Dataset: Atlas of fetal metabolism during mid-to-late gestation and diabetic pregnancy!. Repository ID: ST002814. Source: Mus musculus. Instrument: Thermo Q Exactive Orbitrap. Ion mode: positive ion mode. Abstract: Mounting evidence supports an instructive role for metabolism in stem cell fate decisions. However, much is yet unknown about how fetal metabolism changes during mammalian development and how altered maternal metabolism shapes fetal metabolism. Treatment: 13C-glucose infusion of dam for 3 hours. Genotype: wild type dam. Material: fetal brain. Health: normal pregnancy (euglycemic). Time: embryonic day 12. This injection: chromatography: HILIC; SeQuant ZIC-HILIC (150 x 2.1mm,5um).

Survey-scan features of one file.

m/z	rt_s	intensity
212.1294	18	5.3e4
153.0499	21	4.8e3
294.1316	21	4.5e3
212.0611	24	6.0e4
218.1094	31	4.5e3
355.2859	31	4.0e3
89.0710	31	3.9e3
212.0485	35	9.6e3
190.1429	35	5.3e3
254.1483	35	5.2e3
245.2096	35	4.4e3
147.0757	35	4.3e3
331.1714	35	4.0e3
212.0669	38	1.3e4
162.1116	38	4.9e3
212.1736	41	3.3e4
299.1586	41	4.4e3
212.0589	48	6.1e4
171.1847	48	1.1e4
240.1216	48	4.5e3
421.3191	48	4.4e3
253.1459	52	4.9e3
257.0980	52	4.4e3
212.0146	55	3.1e4
171.1195	55	7.4e3
194.1529	55	6.7e3
135.1162	55	6.0e3
100.0392	55	4.3e3
212.1301	59	5.5e4
212.0629	59	4.8e4
204.1587	59	5.1e3
223.1680	59	4.8e3
104.0740	59	4.6e3
251.1262	59	4.0e3
212.1266	62	7.0e4
212.1764	62	4.6e4
205.1173	62	5.1e3
627.1117	62	4.7e3
234.1704	62	4.5e3
174.1481	62	4.2e3
371.3134	62	4.2e3
199.0957	65	5.1e3
210.0713	65	5.1e3
382.0382	65	4.5e3
148.0338	65	4.2e3
212.1386	69	1.6e4
243.1364	69	1.4e4
447.1576	69	6.2e3
262.1226	69	5.5e3
234.1140	69	5.4e3
461.1361	69	5.4e3
290.0326	69	5.0e3
391.9582	69	4.7e3
486.2781	69	4.6e3
212.0691	72	1.3e4
147.0797	72	6.0e3
472.2061	72	4.9e3
214.9824	72	4.8e3
212.0835	79	1.0e5
212.0595	79	9.8e4
784.5103	85	2.1e5
384.5801	85	2.0e5
734.4949	85	1.8e5
990.6102	85	1.7e5
663.4498	88	2.2e5
741.5823	88	2.1e5
89.6177	88	2.1e5
87.5104	88	2.0e5
85.3954	88	1.9e5
795.5685	88	1.9e5
90.0655	88	1.7e5
84.7313	88	1.6e5
87.2865	88	1.6e5
89.9530	88	1.2e5
614.4811	90	2.1e5
84.0604	90	2.1e5
792.5848	90	1.8e5
81.6167	90	1.5e5
714.6030	93	2.1e5
78.2792	93	2.0e5
81.6178	93	2.0e5
702.5341	93	2.0e5
304.2466	93	1.6e5
467.2771	93	1.4e5
86.0593	93	1.1e5
379.2457	96	2.2e5
296.2933	96	2.1e5
70.8196	96	2.1e5
299.3603	96	1.7e5
496.4186	96	1.6e5
743.5381	96	1.5e5
302.2306	99	2.2e5
373.2930	99	2.1e5
424.3609	99	1.8e5
141.1362	99	1.8e5
121.0635	99	1.7e5
118.0648	99	1.5e5
105.0691	99	1.4e5
561.6760	102	2.1e5
430.2006	102	2.1e5
